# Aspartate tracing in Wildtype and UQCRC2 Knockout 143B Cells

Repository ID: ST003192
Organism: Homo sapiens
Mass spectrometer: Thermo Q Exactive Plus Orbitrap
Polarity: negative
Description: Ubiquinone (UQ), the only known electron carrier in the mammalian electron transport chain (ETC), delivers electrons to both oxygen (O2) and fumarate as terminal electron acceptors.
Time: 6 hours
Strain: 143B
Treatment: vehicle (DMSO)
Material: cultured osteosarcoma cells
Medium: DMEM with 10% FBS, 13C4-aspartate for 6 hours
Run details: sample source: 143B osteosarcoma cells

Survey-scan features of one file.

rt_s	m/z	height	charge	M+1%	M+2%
656	671.056	2.7e4	-	-	-
657	731.094	5.9e4	-	-	-
657	306.068	4.1e4	-	-	-
657	163.060	3.7e4	-	-	-
657	92.024	3.7e4	-	-	-
657	765.041	2.3e4	-	-	-
657	156.110	2.3e4	-	-	-
657	142.094	2.3e4	-	-	-
659	633.128	1.7e5	-	-	-
659	236.023	1.4e5	-	-	-
659	709.121	6.9e4	-	-	-
659	127.896	5.2e4	-	-	-
659	649.100	3.6e4	-	-	-
659	214.926	2.7e4	-	-	-
659	137.939	2.3e4	-	-	-
660	406.001	3.3e4	1	19	-
660	226.941	2.8e4	-	-	-
661	634.131	3.7e4	-	-	-
662	157.116	7.2e4	-	-	-
662	275.872	3.5e4	-	-	-
662	244.952	2.6e4	-	-	-
662	170.089	2.6e4	-	-	-
662	99.019	2.4e4	-	-	-
662	334.026	2.3e4	-	-	-
662	275.088	2.0e5	1	11	-
663	132.055	1.1e5	-	-	-
663	166.974	8.1e4	-	-	-
663	83.024	5.5e4	-	-	-
663	126.055	3.1e4	-	-	-
663	243.062	3.1e4	-	-	-
663	111.080	3.0e4	-	-	-
663	126.018	2.7e4	-	-	-
663	139.039	2.5e4	-	-	-
663	164.107	2.5e4	-	-	-
663	588.075	4.1e4	1	22	-
663	266.900	3.4e4	-	-	-
665	189.003	1.2e5	-	-	-
665	265.086	3.8e4	-	-	-
665	108.020	3.7e4	-	-	-
665	168.980	3.5e4	-	-	-
665	194.939	3.4e4	-	-	-
666	125.899	1.0e5	-	-	-
666	107.933	4.9e4	-	-	-
666	230.049	4.0e4	-	-	-
666	144.073	3.7e4	-	-	-
666	231.051	2.2e4	-	-	-
668	107.035	1.5e5	-	-	-
668	251.070	7.5e4	-	-	-
668	137.034	4.7e4	-	-	-
668	91.029	4.1e4	-	-	-
668	82.040	3.3e4	-	-	-
668	158.924	2.4e4	-	-	-
668	186.157	2.3e4	-	-	-
669	306.857	3.2e4	-	-	-
669	77.968	3.0e4	-	-	-
669	99.019	2.6e4	-	-	-
669	402.994	2.6e4	-	-	-
669	233.059	4.6e4	-	-	-
669	346.982	3.5e4	1	15	-
671	88.987	1.7e5	-	-	-
671	504.929	7.4e4	1	29	-
671	312.855	4.2e4	-	-	-
671	164.115	3.6e4	-	-	-
671	442.017	3.6e4	-	-	-
671	171.909	2.9e4	-	-	-
671	76.990	2.6e4	-	-	-
671	177.902	2.5e4	-	-	-
671	99.080	2.4e4	-	-	-
671	78.965	2.4e4	-	-	-
671	314.858	2.2e4	-	-	-
671	275.017	8.7e4	1	6	-
671	309.856	3.3e4	-	-	-
671	269.039	2.7e4	-	-	-
672	113.034	8.3e4	-	-	-
672	485.971	5.2e4	-	-	-
672	310.855	3.6e4	-	-	-
672	120.044	3.3e4	-	-	-
672	288.949	2.6e4	-	-	-
672	311.856	2.5e4	-	-	-
672	137.939	2.5e4	-	-	-
672	212.834	2.5e4	-	-	-
672	186.084	2.4e4	-	-	-
672	187.107	2.3e4	-	-	-
672	602.906	2.6e4	1	33	-
673	157.116	7.2e4	-	-	-
673	259.013	3.1e4	-	-	-
673	345.024	2.8e4	-	-	-
673	72.008	2.6e4	-	-	-
673	137.949	2.6e4	-	-	-
673	126.091	2.3e4	-	-	-
675	108.020	3.6e4	-	-	-
675	215.128	3.5e4	-	-	-
675	290.967	2.7e4	-	-	-
675	109.028	2.3e4	-	-	-
676	189.040	3.5e4	-	-	-
676	214.926	2.6e4	-	-	-
678	174.936	1.2e5	-	-	-
678	360.970	6.4e4	-	-	-
678	296.820	2.5e4	-	-	-
679	98.954	8.5e4	-	-	-
679	404.043	7.2e4	-	-	-
679	194.936	7.1e4	-	-	-
679	118.941	6.7e4	-	-	-
679	193.022	3.9e4	-	-	-
679	170.081	3.7e4	-	-	-
679	458.935	3.4e4	-	-	-
679	158.128	3.2e4	-	-	-
679	136.995	2.7e4	-	-	-
681	216.909	4.2e4	-	-	-
681	254.904	2.7e4	-	-	-
681	252.915	2.6e4	-	-	-
681	149.060	2.6e4	-	-	-
682	196.884	1.1e5	-	-	-
682	194.926	7.9e4	-	-	-
682	138.969	4.3e4	-	-	-
682	211.170	2.5e4	-	-	-
684	157.116	7.6e4	-	-	-
684	136.939	5.3e4	-	-	-
684	115.021	4.9e4	-	-	-
684	136.050	4.9e4	-	-	-
684	121.051	4.7e4	-	-	-
684	118.040	4.4e4	-	-	-
684	147.029	4.1e4	-	-	-
684	130.040	4.0e4	-	-	-
684	216.919	4.0e4	-	-	-
684	157.131	3.9e4	-	-	-
684	158.081	3.8e4	-	-	-
684	152.071	3.0e4	-	-	-
684	398.955	2.8e4	-	-	-
684	98.963	2.4e4	-	-	-
684	113.096	2.3e4	-	-	-
684	75.993	2.2e4	-	-	-
684	372.970	5.7e4	1	14	-
685	177.022	8.8e4	-	-	-
685	194.029	7.7e4	-	-	-
685	112.011	5.6e4	-	-	-
685	339.992	5.5e4	1	38	-
685	308.048	3.4e4	-	-	-
685	368.999	3.1e4	-	-	-
685	108.020	3.0e4	-	-	-
685	156.110	2.2e4	-	-	-
687	105.935	9.5e4	-	-	-
687	294.993	7.0e4	-	-	-
687	133.031	6.3e4	-	-	-
687	137.939	3.0e4	-	-	-
687	158.128	2.8e4	-	-	-
687	144.065	2.8e4	-	-	-
687	132.899	2.6e4	-	-	-
687	305.069	2.2e4	-	-	-
687	140.034	2.2e4	-	-	-
687	290.945	3.2e4	-	-	-
687	293.997	2.2e4	-	-	-
688	157.013	1.3e5	-	-	-
688	481.977	9.7e4	1	19	5
688	184.954	9.3e4	-	-	-
688	125.899	7.3e4	-	-	-
688	105.054	3.1e4	-	-	-
688	137.026	2.8e4	-	-	-
688	212.988	2.5e4	-	-	-
688	237.134	2.4e4	-	-	-
689	155.107	1.9e5	-	-	-
689	148.050	5.9e4	-	-	-
689	107.024	2.8e4	-	-	-
689	77.968	2.7e4	-	-	-
689	147.066	2.5e4	-	-	-
689	137.949	2.3e4	-	-	-
690	273.942	2.4e4	-	-	-
691	604.070	4.5e4	-	-	-
691	78.965	3.4e4	-	-	-
691	176.027	2.9e4	-	-	-
692	123.055	3.9e4	-	-	-
692	205.035	3.2e4	-	-	-
692	141.018	2.8e4	-	-	-
694	157.116	7.0e4	-	-	-
694	133.990	3.5e4	-	-	-
694	150.055	2.6e4	-	-	-
694	97.064	2.6e4	-	-	-
694	187.107	2.4e4	-	-	-
694	113.034	2.4e4	-	-	-
695	116.933	5.3e4	-	-	-
695	156.110	2.5e4	-	-	-
695	130.058	2.3e4	-	-	-
697	304.078	4.5e4	-	-	-
697	131.089	3.4e4	-	-	-
697	139.006	3.3e4	-	-	-
697	132.899	3.2e4	-	-	-
697	170.899	2.6e4	-	-	-
698	125.899	6.3e4	-	-	-
698	108.020	4.0e4	-	-	-
700	131.081	5.3e4	-	-	-
700	286.068	3.0e4	-	-	-
700	75.993	2.8e4	-	-	-
700	156.138	2.5e4	-	-	-
700	137.026	2.3e4	-	-	-
700	248.973	2.2e4	-	-	-
701	92.024	5.0e4	-	-	-
701	138.946	3.8e4	-	-	-
701	198.904	3.0e4	-	-	-
701	122.060	2.4e4	-	-	-
703	157.117	4.7e4	-	-	-
704	123.901	1.7e5	-	-	-
705	422.087	9.1e4	-	-	-
705	151.075	4.4e4	-	-	-
707	156.102	4.1e4	-	-	-
707	136.995	3.4e4	-	-	-
707	179.055	2.3e4	-	-	-
707	192.915	2.2e4	-	-	-
708	161.008	9.4e4	-	-	-
708	150.001	3.5e4	-	-	-
708	105.018	3.2e4	-	-	-
708	120.044	3.0e4	-	-	-
708	97.064	2.6e4	-	-	-
708	172.976	2.4e4	-	-	-
708	154.997	2.3e4	-	-	-
710	211.170	2.7e4	-	-	-
710	250.866	2.4e4	-	-	-
710	197.894	2.3e4	-	-	-
711	83.024	1.3e5	-	-	-
711	145.050	1.3e5	-	-	-
711	122.035	1.2e5	-	-	-
711	148.050	1.2e5	-	-	-
711	91.029	1.2e5	-	-	-
711	118.040	9.8e4	-	-	-
711	163.061	9.6e4	-	-	-
711	92.024	8.9e4	-	-	-
711	120.055	8.5e4	-	-	-
711	150.066	6.7e4	-	-	-
711	123.055	6.6e4	-	-	-
711	125.899	5.7e4	-	-	-
711	99.044	4.5e4	-	-	-
711	82.040	4.4e4	-	-	-
711	99.019	4.1e4	-	-	-
711	158.128	3.7e4	-	-	-
711	154.061	3.7e4	-	-	-
711	183.065	3.3e4	-	-	-
711	152.071	2.9e4	-	-	-
711	186.084	2.7e4	-	-	-
711	187.107	2.5e4	-	-	-
711	142.094	2.3e4	-	-	-
711	113.034	2.3e4	-	-	-
713	160.891	3.9e4	-	-	-
713	170.899	3.5e4	-	-	-
713	144.065	3.3e4	-	-	-
714	108.020	4.0e4	-	-	-
714	157.131	3.1e4	-	-	-
714	149.060	2.7e4	-	-	-
714	206.046	2.5e4	-	-	-
716	118.021	3.2e4	-	-	-
716	127.896	3.0e4	-	-	-
716	237.134	3.0e4	-	-	-
716	156.110	2.4e4	-	-	-
717	119.034	2.7e4	-	-	-
717	93.036	2.6e4	-	-	-
719	294.831	1.4e5	-	-	-
719	153.055	2.9e4	-	-	-
719	128.070	2.6e4	-	-	-
719	137.891	2.4e4	-	-	-
719	78.965	2.3e4	-	-	-
719	278.890	2.3e4	-	-	-
720	116.933	3.6e4	-	-	-
722	195.138	3.6e4	-	-	-
722	105.054	3.0e4	-	-	-
722	141.018	2.7e4	-	-	-
722	110.974	2.7e4	-	-	-
722	126.091	2.6e4	-	-	-
723	122.035	5.9e4	-	-	-
723	125.899	4.4e4	-	-	-
723	217.853	4.4e4	-	-	-
723	158.943	3.2e4	-	-	-
723	124.050	2.7e4	-	-	-
724	139.006	3.9e4	-	-	-
724	143.034	3.6e4	-	-	-
724	82.040	3.5e4	-	-	-
724	108.020	3.5e4	-	-	-
724	118.050	2.9e4	-	-	-
724	154.964	2.4e4	-	-	-
726	136.050	4.9e4	-	-	-
726	133.086	4.0e4	-	-	-
726	116.933	3.0e4	-	-	-
726	113.034	2.8e4	-	-	-
726	75.993	2.4e4	-	-	-
727	123.901	1.7e5	-	-	-
727	120.055	1.0e5	-	-	-
727	134.035	7.2e4	-	-	-
727	148.050	6.9e4	-	-	-
727	295.831	3.8e4	-	-	-
729	155.107	1.9e5	-	-	-
729	350.860	5.3e4	1	36	-
729	142.094	2.9e4	-	-	-
729	177.902	2.9e4	-	-	-
729	111.080	2.8e4	-	-	-
729	184.097	2.6e4	-	-	-
729	214.859	2.6e4	-	-	-
729	72.008	2.2e4	-	-	-
730	127.896	3.0e4	-	-	-
730	157.131	2.6e4	-	-	-
732	157.116	7.6e4	-	-	-
732	196.928	3.2e4	-	-	-
732	286.013	2.9e4	-	-	-
732	75.993	2.9e4	-	-	-
732	152.034	2.4e4	-	-	-
732	231.014	2.6e4	-	-	-
733	579.027	5.0e4	-	-	-
733	521.983	3.5e4	-	-	-
733	137.939	3.2e4	-	-	-
733	129.037	2.8e4	-	-	-
733	195.102	2.5e4	-	-	-
733	119.034	2.4e4	-	-	-
735	76.990	3.8e4	-	-	-
735	99.080	2.6e4	-	-	-
736	130.040	3.8e4	-	-	-
736	133.065	2.7e4	-	-	-
736	543.952	2.3e4	-	-	-
738	132.055	1.3e5	-	-	-
738	122.035	6.0e4	-	-	-
738	134.035	5.9e4	-	-	-
738	136.050	4.9e4	-	-	-
738	121.051	4.8e4	-	-	-
738	91.029	4.4e4	-	-	-
738	133.051	3.6e4	-	-	-
738	147.066	3.5e4	-	-	-
738	105.044	3.3e4	-	-	-
738	150.066	3.0e4	-	-	-
738	137.891	2.3e4	-	-	-
738	292.836	2.2e4	-	-	-
738	192.915	2.2e4	-	-	-
739	216.853	1.7e5	-	-	-
739	123.080	4.4e4	-	-	-
739	125.899	3.8e4	-	-	-
739	198.904	2.4e4	-	-	-
739	211.170	2.3e4	-	-	-
740	108.020	4.2e4	-	-	-
740	214.926	3.3e4	-	-	-
740	183.066	2.7e4	-	-	-
740	130.058	2.6e4	-	-	-
740	157.057	2.3e4	-	-	-
742	340.796	7.2e4	-	-	-
742	156.907	3.7e4	-	-	-
742	107.933	3.4e4	-	-	-
742	198.923	3.2e4	-	-	-
742	400.762	2.9e4	-	-	-
742	116.923	2.8e4	-	-	-
742	93.030	2.8e4	-	-	-
742	149.008	2.7e4	-	-	-
742	342.798	2.6e4	-	-	-
742	150.055	2.6e4	-	-	-
742	187.107	2.4e4	-	-	-
742	152.071	2.3e4	-	-	-
742	241.870	2.4e4	-	-	-
743	177.091	2.3e4	-	-	-
743	396.762	2.3e4	-	-	-
745	157.116	6.0e4	-	-	-
745	338.795	5.0e4	-	-	-
745	134.981	2.9e4	-	-	-
745	328.046	2.8e4	-	-	-
745	397.763	2.3e4	-	-	-
745	398.762	2.3e4	-	-	-
746	108.020	3.7e4	-	-	-
746	336.795	2.5e4	-	-	-
746	111.080	2.3e4	-	-	-
746	90.922	2.3e4	-	-	-
748	137.949	3.2e4	-	-	-
748	339.796	3.2e4	-	-	-
748	97.064	2.3e4	-	-	-
749	164.894	4.8e4	-	-	-
749	186.157	3.1e4	-	-	-
749	125.899	3.0e4	-	-	-
749	173.008	2.4e4	-	-	-
749	227.092	2.2e4	-	-	-
751	130.050	4.0e4	-	-	-
751	161.893	3.4e4	-	-	-
751	109.028	2.9e4	-	-	-
751	191.107	2.2e4	-	-	-
752	157.116	7.4e4	-	-	-
752	124.050	4.6e4	-	-	-
752	334.797	3.5e4	-	-	-
752	84.008	3.4e4	-	-	-
752	93.030	2.7e4	-	-	-
754	236.870	1.6e5	-	-	-
754	239.871	1.6e5	-	-	-
754	162.892	9.6e4	-	-	-
754	125.899	5.0e4	-	-	-
754	158.892	3.5e4	-	-	-
754	116.923	3.0e4	-	-	-
754	231.014	2.7e4	-	-	-
755	160.891	6.3e4	-	-	-
755	156.894	5.7e4	-	-	-
757	157.116	7.6e4	-	-	-
757	159.893	5.2e4	-	-	-
757	136.996	3.4e4	-	-	-
757	150.055	2.9e4	-	-	-
757	318.848	2.6e4	-	-	-
757	201.149	2.4e4	-	-	-
758	145.050	1.7e5	-	-	-
758	242.872	1.6e5	-	-	-
758	91.029	1.3e5	-	-	-
758	148.050	1.3e5	-	-	-
758	131.034	1.0e5	-	-	-
758	121.051	1.0e5	-	-	-
758	120.055	9.6e4	-	-	-
